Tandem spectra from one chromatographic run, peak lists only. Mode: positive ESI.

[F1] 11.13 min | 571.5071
<peaks>
571.5065 <1.00>
237.1105 <0.05>
223.0962 <0.04>
209.0785 <0.05>
197.0789 <0.07>
181.0844 <0.05>
179.1046 <0.04>
179.0690 <0.04>
137.0568 <0.05>
123.0424 <0.12>
</peaks>

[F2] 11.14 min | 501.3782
<peaks>
501.3770 <1.00>
499.3725 <0.02>
499.2595 <0.02>
369.1878 <0.02>
239.0896 <0.02>
197.0799 <0.03>
193.0813 <0.02>
181.0848 <0.03>
137.0605 <0.02>
123.0430 <0.04>
</peaks>

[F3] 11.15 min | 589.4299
<peaks>
589.4293 <1.00>
587.4823 <0.03>
587.3900 <0.03>
329.1582 <0.03>
255.1192 <0.03>
209.0799 <0.03>
195.1001 <0.03>
191.0683 <0.03>
137.0579 <0.03>
123.0423 <0.03>
</peaks>

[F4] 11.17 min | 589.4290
<peaks>
589.4293 <1.00>
587.5430 <0.03>
587.4992 <0.03>
587.4257 <0.03>
587.3631 <0.02>
329.1592 <0.03>
307.1544 <0.02>
251.1241 <0.02>
235.1337 <0.02>
123.0415 <0.02>
</peaks>

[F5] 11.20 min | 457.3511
<peaks>
457.3499 <1.00>
255.1239 <0.02>
237.1097 <0.02>
235.1307 <0.02>
209.0810 <0.03>
197.0802 <0.03>
181.0855 <0.03>
137.0571 <0.03>
123.0434 <0.04>
121.0628 <0.03>
</peaks>

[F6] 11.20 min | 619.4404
<peaks>
619.4397 <1.00>
617.4292 <0.03>
363.1838 <0.02>
329.1591 <0.02>
313.1655 <0.02>
209.0823 <0.02>
193.0808 <0.02>
181.0816 <0.02>
163.0758 <0.02>
123.0411 <0.03>
</peaks>

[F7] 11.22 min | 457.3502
<peaks>
457.3513 <1.00>
455.3375 <0.03>
261.1324 <0.02>
237.1108 <0.02>
209.0802 <0.04>
197.0817 <0.03>
193.0863 <0.02>
181.0834 <0.03>
137.0589 <0.03>
123.0433 <0.04>
</peaks>

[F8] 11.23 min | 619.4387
<peaks>
619.4385 <1.00>
617.5005 <0.02>
617.4268 <0.03>
617.3799 <0.02>
329.1570 <0.01>
313.1661 <0.01>
209.0761 <0.01>
197.0780 <0.02>
195.0989 <0.02>
193.0849 <0.01>
</peaks>

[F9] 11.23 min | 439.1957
<peaks>
437.2358 <0.47>
307.1476 <0.49>
267.1206 <0.47>
251.1250 <0.73>
209.0804 <0.83>
197.0795 <0.45>
193.0822 <0.48>
181.0807 <0.60>
137.0588 <0.54>
123.0426 <1.00>
</peaks>

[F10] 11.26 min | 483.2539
<peaks>
481.2599 <0.60>
295.1522 <0.46>
223.0956 <0.55>
209.0791 <0.39>
195.0962 <0.35>
193.0835 <0.58>
181.0839 <1.00>
179.0680 <0.45>
137.0576 <0.66>
123.0435 <0.95>
</peaks>

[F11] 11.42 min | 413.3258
<peaks>
413.3252 <1.00>
353.1999 <0.03>
255.1231 <0.04>
251.0944 <0.03>
237.1100 <0.07>
223.0950 <0.05>
209.0795 <0.04>
165.0527 <0.03>
123.0422 <0.08>
121.0618 <0.04>
</peaks>

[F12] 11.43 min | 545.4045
<peaks>
545.4048 <1.00>
543.4377 <0.02>
543.3865 <0.02>
543.3438 <0.03>
487.4059 <0.02>
283.1195 <0.02>
267.1197 <0.02>
223.0946 <0.02>
181.0839 <0.03>
123.0433 <0.03>
</peaks>

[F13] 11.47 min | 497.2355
<peaks>
495.2572 <0.28>
237.1100 <0.31>
235.1315 <0.27>
209.0802 <0.26>
197.0815 <0.40>
195.0994 <0.30>
193.0852 <0.28>
164.0822 <0.27>
137.0591 <0.39>
123.0421 <1.00>
</peaks>

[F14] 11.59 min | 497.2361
<peaks>
495.2600 <0.58>
293.1357 <0.42>
255.1228 <0.56>
253.1042 <0.45>
237.1118 <0.39>
223.0974 <0.61>
181.0868 <0.55>
179.0696 <0.43>
123.0414 <1.00>
121.0618 <0.44>
</peaks>

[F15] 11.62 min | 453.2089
<peaks>
453.2067 <0.64>
323.1467 <0.63>
267.1224 <0.47>
237.1101 <0.69>
235.1324 <0.48>
223.0951 <0.60>
209.0814 <0.97>
193.0854 <0.51>
181.0825 <0.41>
123.0418 <1.00>
</peaks>

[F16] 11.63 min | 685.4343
<peaks>
685.4344 <1.00>
683.6291 <0.02>
683.5839 <0.02>
237.1110 <0.02>
221.1175 <0.02>
211.0945 <0.01>
209.0789 <0.03>
181.0841 <0.02>
137.0571 <0.02>
123.0420 <0.03>
</peaks>

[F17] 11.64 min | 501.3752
<peaks>
501.3764 <1.00>
267.1230 <0.02>
255.1196 <0.03>
209.0803 <0.02>
197.0777 <0.02>
195.0975 <0.02>
181.0853 <0.03>
177.0894 <0.02>
137.0584 <0.03>
123.0418 <0.03>
</peaks>

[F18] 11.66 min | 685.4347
<peaks>
685.4346 <1.00>
683.6315 <0.01>
123.0429 <0.01>
</peaks>

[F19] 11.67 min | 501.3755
<peaks>
501.3775 <1.00>
499.3641 <0.03>
295.1557 <0.02>
255.1215 <0.02>
237.1102 <0.04>
195.0996 <0.02>
183.0650 <0.01>
181.0872 <0.02>
124.0451 <0.02>
123.0423 <0.03>
</peaks>

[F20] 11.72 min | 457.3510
<peaks>
457.3510 <1.00>
455.3365 <0.03>
269.1335 <0.03>
267.1190 <0.02>
197.0797 <0.03>
195.1028 <0.03>
181.0833 <0.03>
165.0514 <0.02>
137.0571 <0.03>
123.0423 <0.07>
</peaks>

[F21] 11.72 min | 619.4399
<peaks>
619.4410 <1.00>
617.4315 <0.03>
540.0128 <0.02>
329.1592 <0.02>
237.1122 <0.02>
209.0778 <0.02>
195.1000 <0.02>
181.0841 <0.02>
179.0708 <0.02>
123.0441 <0.03>
</peaks>

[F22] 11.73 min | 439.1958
<peaks>
437.2589 <0.37>
437.2179 <0.39>
237.1104 <0.59>
221.1172 <0.42>
209.0786 <0.63>
193.0867 <0.41>
181.0834 <0.75>
179.0695 <0.38>
177.0892 <0.60>
123.0427 <1.00>
</peaks>

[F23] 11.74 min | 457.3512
<peaks>
457.3517 <1.00>
455.3357 <0.03>
455.2262 <0.02>
261.1272 <0.02>
237.1093 <0.03>
209.0792 <0.04>
193.0859 <0.02>
137.0582 <0.04>
123.0439 <0.02>
121.0662 <0.02>
</peaks>

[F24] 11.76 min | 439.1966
<peaks>
437.2171 <0.55>
253.1038 <0.52>
251.1256 <0.79>
223.0944 <0.66>
209.0779 <0.52>
195.1013 <0.55>
193.0832 <0.58>
181.0861 <0.51>
137.0579 <0.67>
123.0417 <1.00>
</peaks>

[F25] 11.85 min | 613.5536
<peaks>
613.5528 <1.00>
611.5252 <0.20>
253.1049 <0.06>
251.1286 <0.07>
237.1120 <0.08>
223.0950 <0.05>
197.0794 <0.05>
181.0828 <0.04>
137.0592 <0.07>
123.0427 <0.13>
</peaks>

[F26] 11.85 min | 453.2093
<peaks>
453.2049 <0.56>
451.2245 <0.75>
267.1179 <0.55>
237.1087 <0.74>
223.0972 <0.64>
209.0792 <1.00>
193.0829 <0.62>
181.0841 <0.51>
137.0586 <0.62>
123.0424 <0.51>
</peaks>

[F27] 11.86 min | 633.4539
<peaks>
633.4546 <1.00>
631.4880 <0.05>
631.4127 <0.05>
631.3186 <0.03>
329.1577 <0.04>
255.1183 <0.03>
237.1090 <0.03>
197.0803 <0.05>
181.0867 <0.05>
123.0419 <0.07>
</peaks>

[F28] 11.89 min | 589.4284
<peaks>
589.4302 <1.00>
587.4879 <0.02>
587.3561 <0.03>
267.1268 <0.02>
255.1260 <0.02>
197.0789 <0.03>
183.0611 <0.02>
181.0855 <0.03>
137.0576 <0.04>
123.0434 <0.05>
</peaks>

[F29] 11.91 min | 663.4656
<peaks>
663.4677 <1.00>
661.4514 <0.04>
661.3495 <0.02>
255.1242 <0.02>
223.0958 <0.03>
209.0806 <0.02>
207.0995 <0.03>
197.0801 <0.04>
137.0573 <0.04>
123.0430 <0.03>
</peaks>

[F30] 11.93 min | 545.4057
<peaks>
545.4048 <1.00>
543.4456 <0.03>
543.3823 <0.02>
543.2448 <0.02>
269.1419 <0.02>
267.1227 <0.02>
197.0782 <0.02>
193.0845 <0.02>
181.0850 <0.03>
123.0414 <0.05>
</peaks>

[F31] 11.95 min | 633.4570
<peaks>
633.4555 <1.00>
329.1601 <0.07>
295.1511 <0.05>
209.0798 <0.05>
197.0812 <0.05>
195.0999 <0.04>
191.0698 <0.04>
181.0853 <0.07>
179.0709 <0.04>
123.0418 <0.11>
</peaks>

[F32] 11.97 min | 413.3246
<peaks>
413.3240 <1.00>
267.1198 <0.03>
255.1203 <0.04>
223.0936 <0.05>
209.0779 <0.10>
197.0798 <0.03>
181.0853 <0.04>
179.1038 <0.03>
179.0705 <0.03>
123.0412 <0.05>
</peaks>

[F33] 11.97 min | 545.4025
<peaks>
545.4031 <1.00>
543.4413 <0.03>
543.3918 <0.04>
543.3354 <0.02>
235.1320 <0.02>
209.0790 <0.02>
197.0797 <0.03>
181.0835 <0.03>
137.0595 <0.02>
123.0433 <0.03>
</peaks>

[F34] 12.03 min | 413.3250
<peaks>
413.3244 <1.00>
411.2383 <0.03>
237.1170 <0.02>
223.0971 <0.04>
209.0807 <0.10>
193.0841 <0.02>
179.1059 <0.03>
179.0713 <0.05>
163.0721 <0.03>
123.0412 <0.07>
</peaks>

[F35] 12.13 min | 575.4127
<peaks>
575.4120 <1.00>
573.4055 <0.03>
267.1214 <0.01>
251.0868 <0.01>
237.1100 <0.01>
209.0766 <0.02>
197.0807 <0.02>
195.0979 <0.02>
181.0861 <0.02>
123.0419 <0.03>
</peaks>

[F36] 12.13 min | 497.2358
<peaks>
495.2503 <0.54>
253.1044 <0.53>
251.1262 <0.66>
237.1106 <0.56>
209.0803 <0.65>
197.0790 <0.56>
195.1013 <0.65>
181.0859 <0.52>
179.1035 <0.45>
123.0406 <1.00>
</peaks>

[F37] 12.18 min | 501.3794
<peaks>
501.3786 <1.00>
499.2494 <0.02>
255.1223 <0.03>
237.1112 <0.04>
235.1357 <0.02>
197.0796 <0.04>
195.1008 <0.03>
193.0887 <0.03>
181.0850 <0.02>
123.0421 <0.04>
</peaks>

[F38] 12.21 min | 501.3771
<peaks>
501.3773 <1.00>
499.3746 <0.03>
311.1469 <0.02>
253.1070 <0.02>
237.1097 <0.05>
195.1003 <0.04>
181.0840 <0.03>
179.0594 <0.02>
137.0549 <0.02>
123.0422 <0.05>
</peaks>

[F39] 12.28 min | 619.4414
<peaks>
619.4395 <1.00>
617.4319 <0.03>
617.4004 <0.03>
540.0099 <0.03>
311.1488 <0.02>
255.1209 <0.03>
237.1075 <0.03>
181.0829 <0.02>
158.9645 <0.02>
123.0427 <0.04>
</peaks>

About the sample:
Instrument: maXis
Study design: Crude synthetic mixtures of N-acyl amides, made with fatty acids of different chain lengths and unsaturation, were analysed by LC-MS/MS. The spectra serve as reference standards for reverse metabolomics searches of public datasets. There is no biological comparison.
Sample: method: LC-MS/MS positive mode, maXis Q-ToF; run type: standard; material: synthetic N-acyl amide mixture from C14:0 fatty acid
Data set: Synthetic mixtures of acyl amides
